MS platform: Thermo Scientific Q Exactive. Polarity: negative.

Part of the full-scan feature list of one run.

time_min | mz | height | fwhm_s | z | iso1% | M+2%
16.42 | 274.872 | 3.3e5 | 37 | - | - | -
16.42 | 94.951 | 8.5e4 | 11 | - | - | -
16.43 | 176.936 | 3.5e5 | 42 | - | - | -
16.43 | 97.000 | 2.6e5 | 18 | - | - | -
16.43 | 95.010 | 9.4e4 | 12 | - | - | -
16.43 | 78.981 | 8.9e4 | 16 | - | - | -
16.43 | 194.901 | 5.7e4 | 33 | - | - | -
16.44 | 275.872 | 5.6e4 | 38 | - | - | -
16.45 | 292.924 | 1.0e5 | 36 | - | - | -
16.45 | 356.862 | 8.0e4 | 44 | - | - | -
16.45 | 158.925 | 4.9e4 | 38 | - | - | -
16.45 | 294.906 | 4.6e4 | 52 | - | - | -
16.45 | 156.936 | 4.1e4 | 41 | - | - | -
16.45 | 270.889 | 4.0e4 | 34 | - | - | -
16.46 | 96.939 | 2.4e5 | 4 | - | - | -
16.46 | 334.880 | 7.5e4 | 35 | - | - | -
16.48 | 236.903 | 1.8e5 | 39 | - | - | -
16.48 | 175.946 | 6.5e4 | 45 | - | - | -
16.48 | 280.910 | 4.1e4 | 41 | - | - | -
16.49 | 278.950 | 4.2e4 | 42 | - | - | -
16.50 | 80.963 | 5.2e4 | 59 | - | - | -
16.51 | 314.880 | 2.4e5 | 36 | - | - | -
16.51 | 98.956 | 5.4e4 | 39 | - | - | -
16.51 | 122.025 | 4.2e4 | 16 | - | - | -
16.52 | 98.974 | 1.5e5 | 62 | - | - | -
16.53 | 352.850 | 9.3e4 | 36 | 1 | 24 | -
16.53 | 95.010 | 8.4e4 | 3 | - | - | -
16.54 | 96.939 | 2.4e5 | 6 | - | - | -
16.54 | 94.951 | 1.0e5 | 3 | - | - | -
16.54 | 253.924 | 4.3e4 | 39 | - | - | -
16.55 | 174.937 | 6.6e4 | 36 | - | - | -
16.55 | 176.944 | 4.3e4 | 43 | - | - | -
16.55 | 138.971 | 3.9e4 | 65 | - | - | -
16.57 | 198.983 | 7.7e4 | 48 | - | - | -
16.63 | 358.887 | 5.0e4 | 39 | - | - | -
16.63 | 130.135 | 3.9e4 | 13 | - | - | -
16.64 | 252.924 | 4.2e5 | 42 | - | - | -
16.64 | 234.914 | 4.0e5 | 42 | - | - | -
16.64 | 86.000 | 2.4e5 | 112 | - | - | -
16.64 | 77.015 | 1.5e5 | 9 | - | - | -
16.64 | 330.902 | 1.4e5 | 40 | 1 | 16 | -
16.64 | 350.861 | 1.1e5 | 33 | 1 | 26 | -
16.64 | 95.010 | 1.1e5 | 8 | - | - | -
16.64 | 348.912 | 8.9e4 | 41 | 1 | 18 | -
16.64 | 270.925 | 5.7e4 | 30 | - | - | -
16.65 | 312.891 | 1.3e5 | 40 | - | - | -
16.67 | 78.936 | 7.8e4 | 15 | - | - | -
16.68 | 95.011 | 8.5e4 | 5 | - | - | -
16.68 | 78.982 | 6.1e4 | 5 | - | - | -
16.68 | 141.071 | 4.8e4 | 5 | - | - | -
16.71 | 96.939 | 2.3e5 | 13 | - | - | -
16.71 | 95.976 | 9.8e4 | 44 | - | - | -
16.72 | 196.910 | 4.6e4 | 44 | - | - | -
16.73 | 200.943 | 5.1e4 | 49 | - | - | -
16.75 | 236.992 | 5.0e4 | 207 | - | - | -
16.77 | 273.883 | 1.5e5 | 41 | - | - | -
16.77 | 274.880 | 5.1e4 | 35 | - | - | -
16.77 | 314.930 | 5.0e4 | 44 | - | - | -
16.77 | 122.025 | 4.6e4 | 18 | - | - | -
16.78 | 195.906 | 4.2e5 | 45 | - | - | -
16.78 | 192.911 | 1.4e5 | 47 | - | - | -
16.79 | 196.904 | 4.7e4 | 36 | - | - | -
16.79 | 155.065 | 4.3e4 | 11 | - | - | -
16.80 | 156.001 | 2.2e5 | 214 | - | - | -
16.80 | 196.902 | 7.0e4 | 36 | - | - | -
16.80 | 116.035 | 5.3e4 | 29 | - | - | -
16.82 | 352.862 | 4.2e4 | 7 | - | - | -
16.83 | 156.998 | 1.3e5 | 32 | - | - | -
16.83 | 96.985 | 6.4e4 | 28 | - | - | -
16.83 | 167.983 | 5.9e4 | 56 | - | - | -
16.83 | 157.053 | 4.8e4 | 4 | - | - | -
16.83 | 157.976 | 4.0e4 | 9 | - | - | -
16.84 | 313.931 | 8.2e4 | 6 | - | - | -
16.85 | 94.951 | 1.2e5 | 15 | - | - | -
16.85 | 95.025 | 9.3e4 | 329 | - | - | -
16.85 | 278.001 | 7.0e4 | 6 | - | - | -
16.85 | 140.963 | 6.2e4 | 15 | - | - | -
16.85 | 154.940 | 4.7e4 | 15 | - | - | -
16.85 | 91.030 | 4.2e4 | 15 | - | - | -
16.86 | 168.980 | 4.0e4 | 62 | - | - | -
16.88 | 95.980 | 3.9e5 | 206 | - | - | -
16.88 | 192.957 | 1.6e5 | 4 | - | - | -
16.89 | 174.955 | 3.9e4 | 38 | - | - | -
16.90 | 141.070 | 6.5e4 | 12 | - | - | -
16.90 | 155.063 | 4.8e4 | 13 | - | - | -
16.91 | 148.973 | 3.9e4 | 46 | - | - | -
16.92 | 121.014 | 6.2e4 | 52 | - | - | -
16.92 | 155.065 | 5.2e4 | 7 | - | - | -
16.93 | 180.041 | 4.5e4 | 213 | - | - | -
16.95 | 192.957 | 3.7e5 | 4 | - | - | -
16.95 | 162.940 | 2.9e5 | 12 | - | - | -
16.95 | 270.003 | 2.5e5 | 33 | - | - | -
16.95 | 96.939 | 1.9e5 | 7 | - | - | -
16.95 | 94.951 | 1.2e5 | 11 | - | - | -
16.95 | 271.999 | 1.0e5 | 32 | - | - | -
16.95 | 78.937 | 6.4e4 | 6 | - | - | -
16.95 | 134.925 | 5.4e4 | 7 | - | - | -
16.95 | 125.036 | 4.2e4 | 39 | - | - | -
16.96 | 95.986 | 7.1e4 | 10 | - | - | -
16.97 | 96.977 | 2.6e5 | 189 | - | - | -
16.98 | 160.949 | 3.6e5 | 11 | - | - | -
16.98 | 156.927 | 2.9e5 | 5 | - | - | -
16.98 | 232.902 | 1.4e5 | 16 | - | - | -
16.98 | 330.880 | 1.3e5 | 12 | - | - | -
16.98 | 160.968 | 9.2e4 | 10 | - | - | -
16.98 | 161.944 | 7.1e4 | 9 | - | - | -
16.98 | 150.947 | 4.6e4 | 9 | - | - | -
16.99 | 97.000 | 1.8e5 | 6 | - | - | -
16.99 | 292.924 | 1.7e5 | 9 | - | - | -
16.99 | 196.926 | 1.3e5 | 9 | - | - | -
16.99 | 95.010 | 1.1e5 | 7 | - | - | -
16.99 | 296.882 | 1.1e5 | 6 | - | - | -
16.99 | 334.838 | 8.8e4 | 6 | - | - | -
16.99 | 365.051 | 7.0e4 | 24 | - | - | -
16.99 | 270.935 | 6.0e4 | 9 | - | - | -
16.99 | 292.828 | 5.0e4 | 5 | - | - | -
17.00 | 294.903 | 2.6e5 | 13 | - | - | -
17.00 | 252.892 | 2.2e5 | 6 | - | - | -
17.00 | 212.957 | 2.1e5 | 8 | - | - | -
17.00 | 230.913 | 1.2e5 | 8 | - | - | -
17.00 | 290.935 | 9.3e4 | 7 | - | - | -
17.00 | 216.994 | 6.6e4 | 13 | - | - | -
17.00 | 229.059 | 6.3e4 | 8 | - | - | -
17.00 | 296.901 | 5.9e4 | 8 | - | - | -
17.00 | 139.976 | 5.8e4 | 10 | - | - | -
17.00 | 107.036 | 5.2e4 | 5 | - | - | -
17.00 | 132.946 | 4.9e4 | 11 | - | - | -
17.00 | 91.030 | 4.5e4 | 12 | - | - | -
17.00 | 72.969 | 4.3e4 | 9 | - | - | -
17.00 | 298.862 | 4.3e4 | 7 | - | - | -
17.00 | 92.025 | 3.9e4 | 22 | - | - | -
17.01 | 137.996 | 4.3e5 | 11 | - | - | -
17.01 | 141.070 | 4.2e5 | 3 | - | - | -
17.01 | 140.963 | 3.5e5 | 3 | - | - | -
17.01 | 116.960 | 2.4e5 | 12 | - | - | -
17.01 | 256.947 | 1.7e5 | 9 | - | - | -
17.01 | 238.859 | 1.1e5 | 8 | - | - | -
17.01 | 145.050 | 5.0e4 | 98 | - | - | -
17.01 | 122.025 | 4.4e4 | 8 | - | - | -
17.01 | 117.955 | 4.2e4 | 12 | - | - | -
17.01 | 412.883 | 4.0e4 | 10 | - | - | -
17.01 | 214.955 | 4.0e4 | 6 | - | - | -
17.02 | 136.991 | 9.5e4 | 55 | - | - | -
17.02 | 116.978 | 9.4e4 | 9 | - | - | -
17.02 | 320.844 | 4.4e4 | 6 | - | - | -
17.02 | 130.040 | 4.0e4 | 14 | - | - | -
17.02 | 180.038 | 3.9e4 | 212 | - | - | -
17.03 | 142.975 | 2.7e5 | 13 | - | - | -
17.03 | 318.864 | 2.1e5 | 6 | - | - | -
17.03 | 97.000 | 1.4e5 | 2 | - | - | -
17.03 | 276.854 | 1.3e5 | 6 | - | - | -
17.03 | 145.098 | 6.2e4 | 63 | - | - | -
17.03 | 320.862 | 4.6e4 | 6 | - | - | -
17.03 | 139.994 | 4.3e4 | 6 | - | - | -
17.04 | 130.060 | 2.1e5 | 322 | - | - | -
17.04 | 194.908 | 1.6e5 | 6 | - | - | -
17.04 | 77.015 | 1.5e5 | 26 | - | - | -
17.04 | 280.908 | 1.5e5 | 7 | - | - | -
17.04 | 156.005 | 1.0e5 | 85 | - | - | -
17.05 | 216.928 | 2.0e5 | 12 | - | - | -
17.05 | 222.885 | 1.1e5 | 6 | - | - | -
17.05 | 256.966 | 8.1e4 | 10 | - | - | -
17.05 | 198.963 | 7.8e4 | 5 | - | - | -
17.05 | 272.895 | 6.9e4 | 6 | - | - | -
17.06 | 314.906 | 2.3e5 | 8 | - | - | -
17.06 | 134.973 | 2.0e5 | 10 | - | - | -
17.06 | 274.961 | 1.2e5 | 8 | - | - | -
17.06 | 358.857 | 7.7e4 | 4 | - | - | -
17.06 | 143.970 | 7.1e4 | 12 | - | - | -
17.06 | 304.888 | 6.9e4 | 6 | - | - | -
17.06 | 282.888 | 6.0e4 | 6 | - | - | -
17.06 | 270.906 | 5.0e4 | 3 | - | - | -
17.06 | 276.950 | 4.0e5 | 9 | - | - | -
17.06 | 260.880 | 3.5e5 | 6 | - | - | -
17.06 | 238.917 | 1.2e5 | 7 | - | - | -
17.06 | 256.996 | 8.1e4 | 5 | - | - | -
17.06 | 304.870 | 7.1e4 | 6 | - | - | -
17.06 | 240.890 | 7.0e4 | 5 | - | - | -
17.06 | 238.901 | 6.2e4 | 4 | - | - | -
17.06 | 338.969 | 6.2e4 | 6 | - | - | -
17.06 | 338.867 | 5.5e4 | 3 | - | - | -
17.06 | 300.930 | 5.2e4 | 5 | - | - | -
17.06 | 159.009 | 4.2e4 | 5 | - | - | -
17.06 | 159.053 | 4.1e4 | 8 | - | - | -
17.07 | 396.909 | 1.6e5 | 6 | - | - | -
17.07 | 180.952 | 1.3e5 | 8 | - | - | -
17.07 | 264.934 | 1.3e5 | 7 | - | - | -
17.07 | 362.912 | 1.3e5 | 5 | - | - | -
17.07 | 400.868 | 1.3e5 | 7 | - | - | -
17.07 | 256.921 | 1.1e5 | 6 | - | - | -
17.07 | 169.087 | 1.0e5 | 326 | - | - | -
17.07 | 94.030 | 8.0e4 | 95 | - | - | -
17.07 | 342.825 | 7.6e4 | 6 | - | - | -
17.07 | 336.888 | 7.1e4 | 6 | - | - | -
17.07 | 130.034 | 5.5e4 | 7 | - | - | -
17.07 | 424.829 | 5.5e4 | 4 | - | - | -
17.07 | 266.914 | 5.1e4 | 3 | - | - | -
17.07 | 378.886 | 4.9e4 | 7 | - | - | -
17.07 | 374.927 | 4.1e4 | 6 | - | - | -
17.08 | 294.960 | 4.1e5 | 8 | - | - | -
17.08 | 384.894 | 3.6e5 | 6 | - | - | -
17.08 | 342.883 | 2.6e5 | 6 | - | - | -
17.08 | 214.939 | 2.1e5 | 7 | - | - | -
17.08 | 326.851 | 1.8e5 | 5 | - | - | -
17.08 | 260.937 | 9.8e4 | 6 | - | - | -
17.08 | 320.919 | 9.7e4 | 5 | - | - | -
17.08 | 206.950 | 9.5e4 | 6 | - | - | -
17.08 | 416.842 | 8.6e4 | 6 | - | - | -
17.08 | 366.844 | 8.3e4 | 5 | - | - | -
17.08 | 322.893 | 8.1e4 | 4 | - | - | -
17.08 | 432.816 | 6.9e4 | 3 | - | - | -
17.08 | 254.961 | 6.4e4 | 8 | - | - | -
17.08 | 206.911 | 6.2e4 | 5 | - | - | -
17.08 | 478.912 | 5.6e4 | 6 | - | - | -
17.08 | 136.962 | 5.4e4 | 4 | - | - | -
17.08 | 296.958 | 5.4e4 | 5 | - | - | -
17.08 | 484.849 | 5.1e4 | 4 | - | - | -
17.08 | 346.962 | 4.9e4 | 5 | - | - | -
17.08 | 149.024 | 4.8e4 | 14 | - | - | -
17.09 | 188.939 | 4.5e5 | 8 | - | - | -
17.09 | 336.971 | 4.1e5 | 8 | - | - | -
17.09 | 157.054 | 3.3e5 | 7 | - | - | -
17.09 | 310.878 | 3.0e5 | 5 | - | - | -
17.09 | 239.997 | 2.3e5 | 15 | 1 | 23 | -
17.09 | 416.899 | 1.3e5 | 10 | - | - | -
17.09 | 386.873 | 1.2e5 | 4 | - | - | -
17.09 | 288.915 | 1.1e5 | 6 | - | - | -
17.09 | 140.990 | 1.1e5 | 8 | - | - | -
17.09 | 370.899 | 1.1e5 | 5 | - | - | -
17.09 | 288.896 | 1.0e5 | 5 | - | - | -
17.09 | 356.964 | 7.3e4 | 7 | - | - | -
17.09 | 284.898 | 6.9e4 | 3 | - | - | -
17.09 | 118.952 | 6.7e4 | 7 | - | - | -
17.09 | 178.980 | 6.4e4 | 5 | - | - | -
17.09 | 454.881 | 6.0e4 | 6 | - | - | -
17.09 | 122.968 | 4.7e4 | 2 | - | - | -
17.10 | 156.927 | 4.1e5 | 7 | - | - | -
17.10 | 380.935 | 4.0e5 | 10 | - | - | -
17.10 | 140.997 | 3.9e5 | 7 | - | - | -
17.10 | 400.925 | 3.3e5 | 6 | - | - | -
17.10 | 466.896 | 2.6e5 | 6 | - | - | -
17.10 | 392.881 | 2.4e5 | 7 | - | - | -
17.10 | 240.973 | 2.1e5 | 10 | - | - | -
17.10 | 268.924 | 2.1e5 | 7 | - | - | -
17.10 | 320.914 | 1.6e5 | 7 | - | - | -
17.10 | 350.870 | 1.4e5 | 7 | - | - | -
17.10 | 408.855 | 1.2e5 | 5 | - | - | -
17.10 | 198.981 | 1.2e5 | 9 | - | - | -
17.10 | 424.886 | 9.5e4 | 6 | - | - | -
17.10 | 224.916 | 8.3e4 | 6 | - | - | -
17.10 | 296.943 | 8.2e4 | 7 | - | - | -
17.10 | 490.858 | 7.5e4 | 5 | - | - | -
17.10 | 114.020 | 7.4e4 | 233 | - | - | -
17.10 | 526.917 | 7.3e4 | 5 | - | - | -
17.10 | 444.933 | 6.3e4 | 5 | - | - | -
17.10 | 176.044 | 5.7e4 | 10 | - | - | -
17.10 | 345.953 | 4.5e4 | 4 | - | - | -
17.11 | 418.974 | 2.5e5 | 8 | - | - | -
17.11 | 130.060 | 2.2e5 | 16 | - | - | -
17.11 | 198.966 | 1.7e5 | 6 | - | - | -
17.11 | 334.896 | 1.6e5 | 11 | - | - | -
17.11 | 346.938 | 1.6e5 | 10 | - | - | -
17.11 | 548.899 | 1.5e5 | 9 | - | - | -
17.11 | 299.006 | 9.0e4 | 11 | - | - | -
17.11 | 432.873 | 8.6e4 | 6 | - | - | -
17.11 | 506.889 | 7.6e4 | 5 | - | - | -
17.11 | 444.914 | 6.2e4 | 7 | - | - | -
17.11 | 572.860 | 6.1e4 | 3 | - | - | -
17.11 | 418.891 | 5.5e4 | 3 | - | - | -
17.12 | 564.931 | 1.8e5 | 8 | - | - | -
17.12 | 194.906 | 1.5e5 | 3 | - | - | -
17.12 | 158.939 | 1.4e5 | 4 | - | - | -
17.12 | 98.974 | 1.4e5 | 6 | - | - | -
17.12 | 306.919 | 1.1e5 | 6 | - | - | -
17.12 | 99.047 | 9.0e4 | 98 | - | - | -
17.12 | 253.078 | 5.6e4 | 6 | - | - | -
17.13 | 144.975 | 3.7e5 | 12 | - | - | -
17.13 | 98.975 | 2.8e5 | 5 | - | - | -
17.13 | 240.992 | 2.4e5 | 15 | - | - | -
17.13 | 482.928 | 2.2e5 | 8 | - | - | -
17.13 | 474.883 | 1.5e5 | 8 | - | - | -
17.13 | 428.940 | 1.4e5 | 7 | - | - | -
17.13 | 248.960 | 1.1e5 | 6 | - | - | -
17.13 | 82.030 | 9.4e4 | 57 | - | - | -
17.13 | 358.953 | 9.0e4 | 10 | - | - | -
17.14 | 244.963 | 4.2e5 | 10 | - | - | -
17.14 | 222.913 | 3.6e5 | 3 | - | - | -
17.14 | 376.907 | 3.4e5 | 13 | - | - | -
17.14 | 408.912 | 3.0e5 | 8 | - | - | -
17.14 | 101.981 | 2.8e5 | 5 | - | - | -
17.14 | 462.938 | 2.2e5 | 14 | - | - | -
17.14 | 180.931 | 2.1e5 | 5 | - | - | -
17.14 | 141.966 | 2.1e5 | 5 | - | - | -
17.14 | 540.969 | 1.4e5 | 7 | - | - | -
17.14 | 452.902 | 1.3e5 | 8 | - | - | -
17.14 | 385.954 | 1.1e5 | 5 | - | - | -
17.14 | 155.065 | 9.4e4 | 9 | - | - | -
17.14 | 182.988 | 8.6e4 | 10 | - | - | -
17.14 | 588.892 | 7.6e4 | 3 | - | - | -
17.14 | 662.851 | 5.6e4 | 5 | - | - | -
17.14 | 362.994 | 4.5e4 | 7 | - | - | -
17.15 | 223.126 | 4.1e5 | 5 | - | - | -
17.15 | 458.966 | 3.0e5 | 8 | - | - | -
17.15 | 99.038 | 2.6e5 | 7 | - | - | -
17.15 | 181.087 | 2.3e5 | 4 | - | - | -
17.15 | 247.105 | 1.3e5 | 6 | - | - | -
17.15 | 386.949 | 9.7e4 | 10 | - | - | -
17.15 | 427.957 | 7.9e4 | 7 | - | - | -
17.15 | 592.966 | 7.1e4 | 3 | - | - | -
17.15 | 485.998 | 6.6e4 | 3 | - | - | -
17.16 | 201.020 | 2.1e5 | 25 | - | - | -
17.16 | 556.887 | 1.5e5 | 7 | - | - | -
17.16 | 264.008 | 1.5e5 | 6 | - | - | -
17.16 | 263.148 | 1.1e5 | 5 | - | - | -
17.16 | 345.219 | 9.0e4 | 7 | - | - | -
17.16 | 138.970 | 7.8e4 | 6 | - | - | -
17.16 | 140.009 | 7.3e4 | 3 | - | - | -
17.17 | 140.992 | 3.3e5 | 6 | - | - | -
17.17 | 346.956 | 2.4e5 | 9 | - | - | -
17.17 | 330.964 | 2.1e5 | 11 | - | - | -
17.17 | 141.040 | 2.0e5 | 7 | - | - | -
17.17 | 354.925 | 1.4e5 | 7 | - | - | -
17.17 | 498.902 | 1.3e5 | 8 | - | - | -
17.17 | 712.906 | 1.2e5 | 6 | - | - | -
17.17 | 164.978 | 1.1e5 | 4 | - | - | -
17.17 | 140.987 | 1.0e5 | 4 | - | - | -
17.17 | 484.919 | 1.0e5 | 6 | - | - | -
17.17 | 486.982 | 1.0e5 | 10 | - | - | -
17.17 | 261.979 | 8.7e4 | 12 | - | - | -
17.18 | 196.994 | 3.9e5 | 7 | - | - | -
17.18 | 304.940 | 3.4e5 | 16 | - | - | -
17.18 | 322.995 | 3.0e5 | 16 | - | - | -
17.18 | 458.910 | 3.0e5 | 11 | - | - | -
17.18 | 98.975 | 2.8e5 | 4 | - | - | -
17.18 | 572.918 | 2.7e5 | 7 | - | - | -
17.18 | 490.915 | 2.6e5 | 8 | - | - | -
17.18 | 638.890 | 2.4e5 | 7 | - | - | -
17.18 | 240.947 | 2.2e5 | 10 | - | - | -
17.18 | 232.979 | 1.8e5 | 7 | - | - | -
17.18 | 630.903 | 1.8e5 | 5 | - | - | -
17.18 | 436.928 | 1.8e5 | 7 | - | - | -
17.18 | 500.977 | 1.7e5 | 11 | - | - | -
17.18 | 173.957 | 1.6e5 | 6 | - | - | -
17.18 | 428.959 | 1.4e5 | 11 | - | - | -
17.18 | 534.905 | 1.4e5 | 6 | - | - | -
17.18 | 388.922 | 1.3e5 | 7 | - | - | -
17.18 | 140.982 | 1.0e5 | 6 | - | - | -
17.18 | 206.975 | 9.0e4 | 5 | - | - | -
17.18 | 760.886 | 8.2e4 | 3 | - | - | -
17.19 | 524.938 | 3.6e5 | 14 | - | - | -
17.19 | 592.947 | 2.3e5 | 11 | - | - | -
17.19 | 654.921 | 2.2e5 | 7 | - | - | -
17.19 | 246.858 | 1.8e5 | 7 | - | - | -
17.19 | 564.874 | 1.6e5 | 6 | - | - | -
17.19 | 646.934 | 1.3e5 | 4 | - | - | -
17.19 | 616.908 | 9.9e4 | 10 | - | - | -
17.20 | 510.943 | 2.8e5 | 8 | - | - | -
17.20 | 580.905 | 1.7e5 | 8 | - | - | -
17.20 | 600.934 | 1.6e5 | 11 | - | - | -
17.21 | 662.909 | 2.2e5 | 6 | - | - | -
17.21 | 329.980 | 1.9e5 | 7 | - | - | -
17.21 | 451.975 | 1.6e5 | 7 | - | - | -
17.21 | 720.893 | 1.4e5 | 7 | - | - | -
17.21 | 578.952 | 1.4e5 | 16 | - | - | -
17.21 | 141.194 | 1.2e5 | 2 | - | - | -
17.21 | 447.967 | 1.1e5 | 11 | - | - | -
17.21 | 121.031 | 9.5e4 | 16 | - | - | -
17.22 | 696.932 | 4.5e5 | 12 | - | - | -
17.22 | 606.942 | 4.1e5 | 14 | - | - | -
17.22 | 540.913 | 4.1e5 | 12 | - | - | -
17.22 | 674.950 | 3.0e5 | 12 | - | - | -
17.22 | 427.965 | 2.4e5 | 12 | - | - | -
17.22 | 646.877 | 2.0e5 | 11 | - | - | -
17.22 | 305.191 | 1.9e5 | 7 | - | - | -
17.22 | 544.940 | 1.7e5 | 7 | - | - | -
17.22 | 232.965 | 1.3e5 | 8 | - | - | -
17.22 | 712.963 | 3.7e5 | 16 | - | - | -
17.22 | 98.975 | 3.2e5 | 4 | - | - | -
17.22 | 248.985 | 2.9e5 | 11 | - | - | -
17.22 | 491.953 | 2.6e5 | 5 | - | - | -
17.22 | 143.071 | 1.8e5 | 9 | - | - | -
17.22 | 518.931 | 1.8e5 | 8 | - | - | -
17.22 | 138.988 | 1.7e5 | 8 | - | - | -
17.22 | 446.929 | 1.6e5 | 3 | - | - | -
17.22 | 577.921 | 1.5e5 | 5 | - | - | -
17.22 | 659.924 | 1.5e5 | 4 | - | - | -
17.22 | 552.027 | 1.5e5 | 4 | - | - | -
17.22 | 818.928 | 1.4e5 | 8 | - | - | -
17.22 | 736.925 | 1.2e5 | 4 | - | - | -
17.22 | 496.949 | 9.7e4 | 8 | - | - | -
17.23 | 615.991 | 2.6e5 | 3 | - | - | -
17.23 | 227.005 | 2.4e5 | 2 | - | - | -
17.23 | 591.971 | 2.1e5 | 12 | - | - | -
17.23 | 626.940 | 1.4e5 | 4 | - | - | -
17.23 | 507.927 | 1.4e5 | 3 | - | - | -
17.23 | 520.973 | 1.4e5 | 7 | - | - | -
17.23 | 117.019 | 1.0e5 | 4 | - | - | -
17.23 | 155.032 | 1.0e5 | 6 | - | - | -
17.23 | 328.000 | 9.9e4 | 7 | - | - | -
17.24 | 322.000 | 3.2e5 | 17 | - | - | -
